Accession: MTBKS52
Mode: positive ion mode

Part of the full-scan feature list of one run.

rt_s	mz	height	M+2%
1045	615.547	3.8e1	-
1045	571.489	2.5e1	-
1045	721.754	2.0e1	-
1045	236.977	1.0e1	-
1045	576.552	5.6e1	-
1045	536.514	4.7e1	-
1045	575.521	4.6e1	-
1045	326.350	3.2e1	-
1045	756.693	1.8e1	-
1045	762.782	1.4e1	-
1045	170.100	1.4e1	-
1045	478.443	1.3e1	-
1045	449.394	1.2e1	-
1046	535.508	3.0e1	-
1046	732.698	2.8e1	-
1046	331.214	1.8e1	-
1046	493.444	1.6e1	-
1046	182.193	4.4e1	-
1046	519.470	3.7e1	-
1047	540.551	4.7e1	-
1047	586.539	3.9e1	-
1047	498.503	2.8e1	-
1047	129.989	2.6e1	-
1047	487.393	2.5e1	-
1047	512.522	2.4e1	-
1047	480.451	1.7e1	-
1047	609.611	5.6e1	-
1047	595.598	5.4e1	-
1047	630.600	5.2e1	-
1047	589.546	4.7e1	-
1047	561.519	3.9e1	-
1047	654.602	3.9e1	-
1047	583.593	3.2e1	-
1047	670.613	3.0e1	-
1047	514.542	1.8e1	-
1047	703.718	1.6e1	-
1048	678.682	5.5e1	-
1048	666.680	4.3e1	-
1048	682.648	4.2e1	-
1048	557.485	3.0e1	-
1048	714.678	2.9e1	-
1048	573.502	2.7e1	-
1048	102.088	1.7e1	-
1048	455.434	1.1e1	-
1048	642.603	4.1e1	-
1048	631.597	3.9e1	-
1048	700.665	3.5e1	-
1048	718.708	3.4e1	-
1049	602.566	5.7e1	-
1049	339.350	3.3e1	-
1049	494.475	2.2e1	-
1049	609.618	5.3e1	-
1049	575.531	4.4e1	-
1049	555.562	2.9e1	-
1049	696.631	2.1e1	-
1049	229.149	1.6e1	-
1050	688.673	4.6e1	-
1050	523.503	3.3e1	-
1050	637.651	3.1e1	-
1050	612.561	3.0e1	-
1050	521.475	2.9e1	-
1050	542.560	2.2e1	-
1050	515.443	1.8e1	-
1050	617.582	5.7e1	-
1050	662.642	5.6e1	-
1050	672.645	4.8e1	-
1050	600.541	4.3e1	-
1050	643.595	3.4e1	-
1050	639.648	3.3e1	-
1050	546.504	3.3e1	-
1050	545.493	2.7e1	-
1050	525.535	2.5e1	-
1050	136.025	2.1e1	-
1050	483.484	9.1e0	-
1051	621.612	5.4e1	-
1051	690.682	4.6e1	-
1051	524.518	4.2e1	-
1051	273.173	4.1e1	-
1051	549.522	3.4e1	-
1051	651.550	2.9e1	-
1051	107.974	1.0e1	-
1051	619.591	5.2e1	-
1051	577.538	4.9e1	-
1051	561.515	3.6e1	-
1051	702.687	3.6e1	-
1051	663.655	3.3e1	-
1052	536.522	5.3e1	-
1052	540.545	4.7e1	-
1052	511.503	2.2e1	-
1052	625.553	2.1e1	-
1052	555.582	2.0e1	-
1052	468.451	1.8e1	-
1052	552.556	5.4e1	-
1052	647.618	3.8e1	-
1052	686.646	3.8e1	-
1052	533.486	3.4e1	-
1052	598.529	3.0e1	-
1052	506.479	2.4e1	-
1052	726.683	2.0e1	-
1052	147.932	9.6e0	-
1053	633.608	4.4e1	-
1053	629.582	3.8e1	-
1053	656.616	3.8e1	-
1053	547.503	3.4e1	-
1053	661.641	3.3e1	-
1053	229.145	1.8e1	-
1053	530.478	1.7e1	-
1053	616.574	5.2e1	-
1053	605.577	5.1e1	-
1053	591.557	4.8e1	-
1053	551.542	3.9e1	-
1053	625.649	3.8e1	-
1053	505.461	2.3e1	-
1053	719.728	2.3e1	-
1053	569.476	1.9e1	-
1054	732.723	2.7e1	-
1054	518.474	2.1e1	-
1054	503.433	1.9e1	-
1054	399.312	1.6e1	-
1054	136.031	2.3e1	-
1054	712.663	2.1e1	-
1055	128.147	3.9e1	-
1055	774.770	9.1e0	-
1055	644.607	5.3e1	-
1055	413.272	3.4e1	-
1055	517.455	2.2e1	-
1056	145.990	3.3e1	-
1056	781.194	3.2e1	-
1056	599.525	3.0e1	-
1056	544.491	1.7e1	-
1057	676.672	5.8e1	-
1057	129.994	3.7e1	-
1057	141.143	3.6e1	-
1057	675.650	3.6e1	-
1057	505.449	3.0e1	-
1057	515.422	1.5e1	-
1057	548.513	4.3e1	-
1057	629.569	3.9e1	-
1057	559.498	3.0e1	-
1057	571.505	3.0e1	-
1057	584.620	2.8e1	-
1057	443.337	2.0e1	-
1058	690.675	5.8e1	-
1058	326.880	3.0e1	-
1058	709.714	2.6e1	-
1058	556.574	2.6e1	-
1058	802.782	2.1e1	-
1058	480.459	1.7e1	-
1058	107.970	1.3e1	-
1058	229.140	1.2e1	-
1058	649.630	4.8e1	-
1058	600.547	3.5e1	-
1058	613.545	3.2e1	-
1058	712.666	2.9e1	-
1058	671.634	2.9e1	-
1058	717.718	1.6e1	-
1059	694.704	3.8e1	-
1059	498.908	3.5e1	-
1059	545.475	3.4e1	-
1059	469.928	2.9e1	-
1059	484.490	1.8e1	-
1059	870.798	1.2e1	-
1059	173.085	1.1e1	-
1059	569.857	9.1e0	-
1059	265.967	5.5e1	-
1059	576.544	5.5e1	-
1059	574.537	4.6e1	-
1059	569.554	4.5e1	-
1059	670.625	3.9e1	-
1059	730.685	3.3e1	-
1059	413.278	3.1e1	-
1059	558.497	2.1e1	-
1059	465.404	1.1e1	-
1060	605.577	5.5e1	-
1060	575.527	4.5e1	-
1060	531.448	3.4e1	-
1060	339.349	1.5e1	-
1060	331.210	1.4e1	-
1060	638.658	5.7e1	-
1060	628.580	5.0e1	-
1060	551.526	3.9e1	-
1060	533.490	3.7e1	-
1060	665.673	3.5e1	-
1060	684.642	3.1e1	-
1060	643.583	2.8e1	-
1060	733.714	2.1e1	-
1061	579.567	5.5e1	-
1061	631.590	4.8e1	-
1061	560.518	4.1e1	-
1061	567.577	3.7e1	-
1061	710.673	3.0e1	-
1061	519.460	3.0e1	-
1061	542.556	2.7e1	-
1061	705.721	2.1e1	-
1061	761.739	2.0e1	-
1061	786.768	1.5e1	-
1061	477.412	1.5e1	-
1061	124.089	1.0e1	-
1061	633.618	5.1e1	-
1061	551.536	4.9e1	-
1061	561.515	4.4e1	-
1061	526.541	4.3e1	-
1061	535.501	3.8e1	-
1061	586.531	3.3e1	-
1061	571.490	2.4e1	-
1061	129.990	2.4e1	-
1061	515.431	2.0e1	-
1061	738.738	1.9e1	-
1062	540.544	5.6e1	-
1062	601.545	4.7e1	-
1062	547.503	4.5e1	-
1062	537.512	4.4e1	-
1062	704.704	3.8e1	-
1062	641.581	3.1e1	-
1062	518.458	2.4e1	-
1062	136.024	1.7e1	-
1062	658.623	4.9e1	-
1062	627.570	4.0e1	-
1062	512.524	3.1e1	-
1062	494.466	2.6e1	-
1062	514.549	1.7e1	-
1062	124.089	1.0e1	-
1063	536.514	5.2e1	-
1063	609.618	5.1e1	-
1063	534.498	4.4e1	-
1063	669.602	3.0e1	-
1063	703.697	2.5e1	-
1063	479.434	2.1e1	-
1063	737.781	1.5e1	-
1063	170.101	1.5e1	-
1063	692.688	5.5e1	-
1063	548.519	4.9e1	-
1063	651.653	4.2e1	-
1063	539.535	3.7e1	-
1063	586.516	2.9e1	-
1064	577.549	5.3e1	-
1064	579.559	5.0e1	-
1064	656.617	4.2e1	-
1064	583.505	3.0e1	-
1064	744.720	2.4e1	-
1064	478.435	1.8e1	-
1064	243.949	9.1e0	-
1064	678.689	5.7e1	-
1064	599.535	4.1e1	-
1064	677.668	2.7e1	-
1064	413.277	2.5e1	-
1064	493.455	2.4e1	-
1065	617.569	5.7e1	-
1065	575.520	5.3e1	-
1065	716.708	2.8e1	-
1065	465.423	1.5e1	-
1065	589.539	5.4e1	-
1065	686.655	4.7e1	-
1065	628.575	4.1e1	-
1065	573.509	4.1e1	-
1065	657.609	3.0e1	-
1065	507.466	3.0e1	-
1065	517.456	2.7e1	-
1065	505.458	2.5e1	-
1065	722.768	1.4e1	-
1066	565.549	5.0e1	-
1066	615.557	4.6e1	-
1066	547.497	4.6e1	-
1066	523.497	4.2e1	-
1066	601.542	3.9e1	-
1066	273.173	3.7e1	-
1066	647.626	3.7e1	-
1066	643.595	3.1e1	-
1066	633.598	5.2e1	-
1066	658.636	4.6e1	-
1066	638.661	4.3e1	-
1066	659.623	3.6e1	-
1066	559.498	2.9e1	-
1066	532.474	2.6e1	-
1067	554.571	5.5e1	-
1067	702.707	3.4e1	-
1067	531.467	2.8e1	-
1067	481.452	1.5e1	-
1069	566.718	4.7e1	-
1070	240.895	2.9e1	-
1070	196.001	2.5e1	-
1070	475.727	2.2e1	-
1070	169.982	5.7e1	-
1070	165.989	5.6e1	-
1071	358.815	4.8e1	-
1071	159.970	3.7e1	-
1072	158.006	4.2e1	-
1072	138.974	2.9e1	-
1072	254.922	5.5e1	-
1073	341.817	5.3e1	-
1073	313.823	5.1e1	-
1073	370.843	3.6e1	-
1073	272.893	2.9e1	-
1073	498.722	1.5e1	-
1074	253.912	4.7e1	-
1074	174.958	4.3e1	-
1074	133.931	3.5e1	-
1074	392.798	1.1e1	-
1075	508.718	1.9e1	-
1075	301.882	1.8e1	-
1075	145.938	3.6e1	-
1075	493.730	1.1e1	-
1076	156.974	4.1e1	-
1076	260.878	3.8e1	-
1076	156.969	3.9e1	-
1076	109.023	1.9e1	-
1077	171.995	4.8e1	-
1077	304.901	4.1e1	-
1077	137.987	2.8e1	-
1077	136.462	2.0e1	-
1077	206.439	1.0e1	-
1077	103.960	1.0e1	-
1078	185.988	3.9e1	-
1078	148.476	1.1e1	-
1079	363.793	5.6e1	-
1079	304.895	4.1e1	-
1079	263.871	3.1e1	-
1079	138.991	2.1e1	-
1079	155.974	1.4e1	-
1079	102.093	1.1e1	-
1080	110.521	3.2e1	-
1080	125.474	9.1e0	-
1080	453.787	5.7e1	-
1080	153.004	2.2e1	-
1080	525.715	2.0e1	-
1080	273.892	1.4e1	-
1080	404.809	1.4e1	-
1080	109.966	9.1e0	-
1081	112.015	3.6e1	-
1081	156.972	2.9e1	-
1081	183.985	2.5e1	-
1081	115.970	3.5e1	-
1081	230.889	1.9e1	-
1081	124.957	1.0e1	-
1082	361.795	2.1e1	-
1082	131.931	1.1e1	-
1082	453.793	5.1e1	-
1082	238.375	2.1e1	-
1082	140.997	1.3e1	-
1083	115.967	3.2e1	-
1083	140.963	2.0e1	-
1083	149.955	2.7e1	-
1083	512.834	2.4e1	-
1083	247.944	1.1e1	-
1083	642.650	1.0e1	-
1083	109.022	9.9e0	-
1084	109.025	1.6e1	-
1084	181.006	9.1e0	-
1084	480.721	3.7e1	-
1084	213.897	1.0e1	-
1085	318.801	2.9e1	-
1085	172.961	9.1e0	-
1085	115.971	4.2e1	-
1085	127.459	1.1e1	-
1085	100.936	8.7e0	-
1086	241.893	3.8e1	-
1086	112.960	2.9e1	-
1086	509.723	2.3e1	-
1086	291.865	1.4e1	-
1086	453.787	4.4e1	-
1087	263.873	4.3e1	-
1087	244.874	3.1e1	-
1087	185.924	1.0e1	-
1087	259.894	4.7e1	-
1087	235.873	1.5e1	-
1087	264.870	1.3e1	-
1088	276.902	2.9e1	-
1088	218.871	1.5e1	-
1088	414.752	1.1e1	-
1088	112.020	2.0e1	-
1088	277.870	9.1e0	-
1089	242.889	9.1e0	-
1090	318.805	2.8e1	-
1090	145.969	1.9e1	-
1090	156.973	2.0e1	-
1090	140.957	1.9e1	-
1090	140.995	1.9e1	-
1090	144.987	1.3e1	-
1091	201.008	3.3e1	-
1091	112.966	2.9e1	-
1091	217.866	1.3e1	-
1092	117.940	2.1e1	-
1093	125.972	1.1e1	-
1093	131.938	9.1e0	-
1093	156.017	9.1e0	-
1093	169.975	8.4e0	-
1094	263.869	4.2e1	-
1094	408.791	4.6e1	-
1094	117.960	1.4e1	-
1094	112.019	1.4e1	-
1094	334.875	9.5e0	-
1096	241.892	2.3e1	-
1096	131.933	9.1e0	-
1096	244.878	1.7e1	-
1096	193.927	1.7e1	-
1096	149.954	1.7e1	-
1097	185.986	2.3e1	-
1097	156.969	1.7e1	-
1097	270.892	9.1e0	-
1098	143.964	4.8e1	-
